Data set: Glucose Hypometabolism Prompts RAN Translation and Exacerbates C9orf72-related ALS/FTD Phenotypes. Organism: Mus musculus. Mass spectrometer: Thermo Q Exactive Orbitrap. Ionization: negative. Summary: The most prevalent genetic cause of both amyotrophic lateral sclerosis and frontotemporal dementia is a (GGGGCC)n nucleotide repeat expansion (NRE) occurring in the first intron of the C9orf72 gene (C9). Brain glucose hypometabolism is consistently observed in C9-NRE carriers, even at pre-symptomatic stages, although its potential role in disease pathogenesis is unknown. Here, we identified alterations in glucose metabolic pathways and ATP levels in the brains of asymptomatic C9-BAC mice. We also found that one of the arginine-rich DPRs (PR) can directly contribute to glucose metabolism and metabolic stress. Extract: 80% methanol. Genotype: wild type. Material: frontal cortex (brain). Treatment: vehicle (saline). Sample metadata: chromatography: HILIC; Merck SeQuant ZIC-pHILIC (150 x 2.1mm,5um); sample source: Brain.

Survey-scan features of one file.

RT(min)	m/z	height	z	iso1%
0.38	127.004	6.7e4	-	-
0.47	119.039	2.4e4	-	-
0.56	135.031	3.3e4	-	-
0.61	119.030	2.3e4	-	-
0.63	135.031	3.1e4	-	-
0.70	119.039	2.5e4	-	-
0.75	105.019	7.7e4	-	-
0.88	135.031	3.4e4	-	-
0.93	127.004	5.3e4	-	-
0.95	128.031	2.8e4	-	-
1.02	128.040	4.0e4	-	-
1.14	127.004	5.1e4	-	-
1.16	105.019	7.5e4	-	-
1.25	119.039	2.5e4	-	-
1.32	125.900	2.4e4	-	-
1.43	125.900	2.5e4	-	-
1.55	119.030	3.1e4	-	-
1.66	127.004	4.9e4	-	-
1.78	128.030	3.0e4	-	-
1.80	223.020	4.0e4	-	-
1.89	127.004	4.9e4	-	-
1.89	128.040	4.1e4	-	-
1.97	374.244	8.2e4	1	27
1.97	127.004	5.1e4	-	-
1.97	389.068	2.3e4	-	-
1.99	434.266	1.1e5	1	26
1.99	313.078	6.5e4	-	-
1.99	376.969	3.7e4	-	-
1.99	329.047	3.2e4	-	-
2.01	125.900	2.7e4	-	-
2.03	239.140	5.1e4	1	18
2.03	297.047	5.1e4	-	-
2.06	239.060	1.8e5	-	-
2.06	445.199	3.2e4	-	-
2.06	247.044	2.9e4	-	-
2.06	240.058	2.7e4	-	-
2.08	135.031	5.2e4	-	-
2.08	282.948	2.3e4	-	-
2.10	369.980	7.1e4	-	-
2.10	425.275	2.3e4	-	-
2.12	211.134	3.2e4	-	-
2.12	127.996	2.3e4	-	-
2.12	223.134	2.3e4	-	-
2.14	223.028	5.2e4	-	-
2.14	127.004	5.1e4	-	-
2.14	128.030	4.3e4	-	-
2.14	367.233	3.7e4	-	-
2.16	241.039	3.0e4	-	-
2.18	253.144	2.7e4	-	-
2.20	195.139	3.6e4	-	-
2.23	165.041	1.3e5	-	-
2.23	225.062	7.9e4	-	-
2.23	173.025	3.0e4	-	-
2.23	274.980	3.0e4	-	-
2.25	233.046	3.6e5	1	6
2.25	146.966	4.5e4	-	-
2.27	383.228	4.3e4	-	-
2.27	165.055	3.5e4	-	-
2.29	293.176	1.8e5	1	19
2.29	193.087	2.3e4	-	-
2.31	166.018	4.5e4	-	-
2.31	231.160	4.3e4	-	-
2.31	169.834	2.4e4	-	-
2.35	201.149	7.1e4	-	-
2.35	269.139	2.6e4	-	-
2.35	149.061	2.4e4	-	-
2.35	192.103	2.3e4	-	-
2.37	128.031	3.1e4	-	-
2.37	125.900	2.8e4	-	-
2.37	244.137	2.5e4	-	-
2.42	252.091	2.8e4	-	-
2.42	429.234	2.7e4	-	-
2.44	187.134	7.0e4	-	-
2.44	127.004	4.6e4	-	-
2.46	170.979	2.8e4	-	-
2.50	162.982	6.0e4	-	-
2.50	215.129	4.1e4	-	-
2.50	333.207	3.0e4	-	-
2.52	229.144	4.6e4	-	-
2.54	351.217	1.4e5	1	26
2.54	217.144	4.2e4	-	-
2.54	158.127	3.7e4	-	-
2.54	119.030	2.5e4	-	-
2.54	213.150	2.4e4	-	-
2.57	125.900	2.3e4	-	-
2.59	173.118	1.7e5	1	13
2.59	150.056	6.8e4	-	-
2.59	199.134	3.0e4	-	-
2.61	168.836	2.7e5	-	-
2.61	144.045	8.9e4	-	-
2.61	174.829	8.2e4	-	-
2.61	176.826	3.1e4	-	-
2.61	195.855	2.8e4	-	-
2.63	148.061	4.7e4	-	-
2.65	151.040	1.3e5	1	10
2.65	329.190	4.1e4	-	-
2.65	232.979	4.0e4	-	-
2.65	197.852	3.3e4	-	-
2.65	119.030	2.7e4	-	-
2.67	138.987	3.1e4	-	-
2.69	201.113	5.1e4	-	-
2.69	177.092	3.0e4	-	-
2.69	199.043	2.9e4	-	-
2.74	122.033	4.5e4	-	-
2.76	127.004	5.0e4	-	-
2.76	203.129	2.9e4	-	-
2.78	122.061	3.7e4	-	-
2.82	136.040	1.9e5	-	-
2.82	187.007	1.4e5	-	-
2.82	108.045	1.3e5	-	-
2.82	277.122	8.6e4	-	-
2.85	213.026	5.7e4	-	-
2.85	329.233	2.5e4	-	-
2.87	239.032	1.1e5	-	-
2.87	163.076	2.9e4	-	-
2.87	277.155	2.4e4	-	-
2.87	136.077	2.3e4	-	-
2.89	353.233	8.7e4	1	26
2.89	303.138	6.0e4	-	-
2.89	185.118	4.2e4	-	-
2.89	168.103	3.2e4	-	-
2.91	138.020	3.9e5	1	7
2.91	242.176	3.5e5	1	15
2.91	171.103	2.3e5	1	9
2.91	159.102	1.5e5	1	8
2.91	129.092	1.0e5	-	-
2.91	243.171	5.8e4	-	-
2.91	187.097	5.6e4	-	-
2.91	189.113	4.7e4	-	-
2.91	170.082	4.3e4	-	-
2.91	201.149	3.1e4	-	-
2.91	371.244	2.6e4	-	-
2.91	213.113	2.4e4	-	-
2.93	321.095	1.5e5	1	14
2.93	369.228	9.9e4	1	20
2.93	144.992	2.8e4	-	-
2.93	183.102	2.3e4	-	-
2.95	145.087	1.3e5	-	-
2.95	228.160	4.5e4	-	-
2.95	175.097	2.6e4	-	-
2.95	242.013	2.3e4	-	-
2.98	241.073	6.6e4	-	-
3.02	132.982	2.3e4	-	-
3.04	148.040	5.2e4	-	-
3.06	128.030	2.8e4	-	-
3.06	119.030	2.7e4	-	-
3.06	125.900	2.5e4	-	-
3.08	118.918	1.9e5	-	-
3.11	204.970	5.5e4	-	-
3.11	119.039	3.7e4	-	-
3.15	114.936	7.1e4	-	-
3.17	112.954	6.9e4	-	-
3.17	185.028	6.7e4	-	-
3.17	125.900	2.6e4	-	-
3.19	105.019	9.0e4	-	-
3.19	155.071	7.1e4	-	-
3.19	199.061	6.4e4	-	-
3.19	207.012	3.5e4	-	-
3.19	280.957	2.7e4	-	-
3.21	246.981	4.7e4	-	-
3.21	258.921	3.7e4	-	-
3.21	195.906	3.7e4	-	-
3.21	263.012	2.6e4	-	-
3.21	118.969	2.5e4	-	-
3.21	286.974	2.4e4	-	-
3.23	194.906	2.3e5	-	-
3.26	113.016	3.5e5	-	-
3.26	116.035	2.3e5	-	-
3.26	211.010	1.2e5	-	-
3.26	340.924	5.8e4	-	-
3.26	356.103	5.4e4	-	-
3.28	113.018	4.0e5	-	-
3.28	112.821	8.1e4	-	-
3.28	165.055	5.1e4	-	-
3.28	117.929	4.2e4	-	-
3.30	112.977	1.2e5	-	-
3.30	113.151	7.9e4	-	-
3.30	127.004	5.4e4	-	-
3.30	143.915	4.0e4	-	-
3.30	143.991	3.6e4	-	-
3.34	112.980	3.3e5	-	-
3.34	210.963	2.7e4	-	-
3.36	112.978	2.4e5	-	-
3.38	182.046	2.5e5	-	-
3.38	152.978	1.5e5	-	-
3.38	112.821	1.2e5	-	-
3.38	158.910	5.6e4	-	-
3.38	101.002	4.5e4	-	-
3.38	240.969	3.6e4	-	-
3.38	288.953	3.2e4	-	-
3.40	201.918	3.8e4	-	-
3.42	102.020	1.1e5	-	-
3.42	122.022	5.8e4	-	-
3.42	175.989	4.2e4	-	-
3.44	197.963	1.2e5	-	-
3.44	285.032	5.2e4	-	-
3.44	234.981	4.0e4	-	-
3.44	196.968	3.8e4	-	-
3.44	110.036	3.0e4	-	-
3.46	112.992	2.4e5	-	-
3.46	355.076	5.0e4	-	-
3.46	170.944	4.5e4	-	-
3.46	264.934	4.4e4	-	-
3.48	193.108	3.4e4	-	-
3.48	101.980	2.5e4	-	-
3.50	113.001	5.2e4	-	-
3.50	113.011	4.5e4	-	-
3.50	112.923	2.9e4	-	-
3.50	72.009	2.4e4	-	-
3.52	134.895	2.4e5	-	-
3.52	136.892	7.7e4	-	-
3.52	199.170	4.7e4	-	-
3.54	116.928	3.5e5	-	-
3.54	117.929	3.9e4	-	-
3.56	181.062	1.2e5	-	-
3.56	172.958	1.2e5	-	-
3.56	271.057	6.3e4	-	-
3.56	195.906	3.2e4	-	-
3.56	232.979	2.4e4	-	-
3.56	223.082	2.2e4	-	-
3.58	116.907	3.0e5	-	-
3.58	112.955	3.0e5	-	-
3.58	112.998	1.5e5	-	-
3.58	340.924	4.8e4	-	-
3.58	441.224	2.8e4	-	-
3.58	135.895	2.3e4	-	-
3.60	118.904	3.9e5	-	-
3.60	116.928	3.4e5	-	-
3.60	422.927	2.7e4	-	-
3.62	181.009	1.2e5	-	-
3.62	354.105	1.2e5	-	-
3.62	164.891	6.4e4	-	-
3.62	224.894	6.4e4	-	-
3.62	222.897	5.4e4	-	-
3.62	304.078	4.8e4	-	-
3.62	128.039	4.6e4	-	-
3.65	117.019	4.0e5	-	-
3.65	160.897	2.0e5	-	-
3.65	162.894	1.9e5	-	-
3.65	120.901	1.4e5	-	-
3.65	287.002	1.2e5	1	12
3.65	113.016	1.0e5	-	-
3.65	242.086	3.9e4	-	-
3.65	266.089	2.7e4	-	-
3.65	165.030	2.4e4	-	-
3.67	277.059	9.8e4	-	-
3.69	125.035	1.6e5	-	-
3.69	113.019	9.8e4	-	-
3.71	241.083	3.0e5	-	-
3.71	94.980	2.5e5	-	-
3.73	301.104	2.4e5	1	14
3.73	199.007	4.5e4	-	-
3.73	279.056	2.6e4	-	-
3.75	116.928	2.7e5	-	-
3.75	114.936	8.6e4	-	-
3.75	204.970	5.8e4	-	-
3.75	125.900	3.7e4	-	-
3.79	119.030	3.1e4	-	-
3.84	286.974	2.4e4	-	-
3.86	153.055	2.6e4	-	-
3.88	205.035	1.2e5	1	9
3.88	139.088	2.3e4	-	-
3.90	125.900	3.3e4	-	-
3.95	135.031	4.9e4	-	-
3.95	211.072	3.0e4	-	-
3.97	171.012	2.7e4	-	-
3.99	308.100	6.8e4	-	-
4.04	236.092	4.7e4	-	-
4.04	164.035	4.3e4	-	-
4.04	143.991	3.1e4	-	-
4.06	248.079	5.2e4	-	-
4.08	188.986	3.4e5	1	6
4.08	129.030	1.6e5	-	-
4.10	125.900	2.3e4	-	-
4.13	206.082	4.9e4	-	-
4.13	113.017	2.5e4	-	-
4.15	159.066	7.9e4	-	-
4.15	202.108	6.0e4	-	-
4.17	109.029	2.5e4	-	-
4.22	87.020	1.0e5	-	-
4.24	237.061	2.5e4	-	-
4.26	276.931	3.1e4	-	-
4.26	119.030	2.7e4	-	-
4.28	128.030	2.7e4	-	-
4.30	133.050	2.4e4	-	-
4.35	165.055	5.9e4	-	-
4.37	158.910	4.6e4	-	-
4.37	159.030	4.3e4	-	-
4.39	125.900	2.8e4	-	-
4.42	261.134	2.5e4	-	-
4.42	227.201	2.4e4	-	-
4.44	168.999	2.4e4	-	-
4.46	222.026	1.2e5	1	8
4.46	172.098	4.9e4	-	-
4.55	161.064	2.4e4	-	-
4.57	166.051	3.0e5	1	9
4.59	263.044	1.0e5	1	12
4.59	290.063	5.9e4	-	-
4.62	227.067	3.8e5	1	10
4.62	287.088	2.6e5	1	13
4.64	122.072	3.5e4	-	-
4.66	119.039	4.3e4	-	-
4.66	111.015	3.7e4	-	-
4.68	183.066	5.3e4	-	-
4.70	111.023	5.7e4	-	-
4.73	275.026	2.3e4	-	-
4.75	112.017	7.2e4	-	-
4.75	151.012	6.2e4	-	-
4.75	133.992	3.6e4	-	-
4.77	192.066	1.2e5	1	10
4.77	193.023	8.8e4	-	-
4.77	203.092	4.4e4	-	-
4.79	295.068	9.1e4	1	12
4.79	205.071	2.9e4	-	-
4.79	111.052	2.5e4	-	-
4.81	147.946	4.2e4	-	-
4.81	135.031	4.0e4	-	-
4.84	315.106	3.3e4	-	-
4.84	277.110	2.5e4	-	-
4.86	147.066	3.9e4	-	-
4.88	246.098	2.6e4	-	-
4.88	132.982	2.3e4	-	-
4.90	220.065	5.7e4	-	-
4.92	159.102	4.6e4	-	-
4.92	125.900	4.0e4	-	-
4.97	112.988	5.0e4	-	-
4.99	105.019	9.0e4	-	-
4.99	119.039	3.6e4	-	-
4.99	466.051	2.6e4	-	-
5.03	157.050	7.9e4	-	-
5.03	142.957	4.1e4	-	-
5.03	392.011	2.7e4	-	-
5.05	223.020	1.9e5	1	9
5.05	128.040	3.4e4	-	-
5.05	129.092	2.9e4	-	-
5.05	238.994	2.5e4	-	-
5.07	114.936	8.4e4	-	-
5.07	205.035	5.8e4	-	-
5.07	128.031	2.7e4	-	-
5.07	364.106	2.6e4	-	-
5.07	158.118	2.5e4	-	-
5.09	121.031	1.8e5	-	-
5.09	134.041	7.8e4	-	-
5.09	719.164	4.8e4	-	-
5.09	126.056	3.9e4	-	-
5.09	119.030	3.1e4	-	-
5.09	455.189	2.5e4	-	-
5.11	156.991	2.9e5	-	-
5.11	188.093	1.4e5	-	-
5.11	118.918	6.3e4	-	-
5.11	138.987	4.2e4	-	-
5.11	139.007	4.1e4	-	-
5.11	201.124	3.1e4	-	-
5.11	190.045	2.8e4	-	-
5.11	452.078	2.6e4	-	-
5.11	174.012	2.5e4	-	-
5.13	809.271	1.2e5	-	-
5.13	161.045	9.7e4	-	-
5.13	490.117	7.3e4	-	-
5.13	237.091	5.7e4	-	-
5.13	148.044	5.5e4	-	-
5.13	135.031	4.9e4	-	-
5.13	239.140	4.8e4	-	-
5.13	272.057	3.9e4	-	-
5.15	543.177	2.4e5	1	11
5.15	466.101	5.9e4	-	-
5.15	143.021	4.8e4	-	-
5.15	122.022	3.9e4	-	-
5.15	623.175	3.6e4	-	-
5.15	326.046	3.3e4	-	-
5.15	158.989	2.9e4	-	-
5.15	169.050	2.8e4	-	-
5.15	305.060	2.7e4	-	-
5.17	380.083	1.2e5	-	-
5.17	352.106	1.1e5	-	-
5.17	85.029	9.6e4	-	-
5.17	593.208	3.6e4	-	-
5.17	446.069	3.2e4	-	-
5.17	117.075	3.2e4	-	-
5.19	408.113	3.2e5	1	19
5.19	81.529	2.5e5	-	-
5.19	498.141	1.5e5	1	13
5.19	349.096	1.1e5	-	-
5.19	441.119	9.9e4	-	-
5.19	559.181	9.3e4	-	-
5.19	116.972	8.8e4	-	-
5.19	149.028	7.8e4	-	-
5.19	424.088	6.9e4	-	-
5.19	215.994	6.2e4	-	-
5.19	197.057	6.2e4	-	-
5.19	313.090	4.3e4	-	-
5.19	324.048	3.6e4	-	-
5.19	201.113	3.4e4	-	-
5.19	156.005	3.1e4	-	-
5.19	577.149	3.0e4	-	-
5.19	191.054	2.6e4	-	-
5.21	312.095	4.0e5	1	12
5.21	267.086	2.6e5	-	-
5.21	107.036	1.5e5	-	-
5.21	445.147	1.1e5	-	-
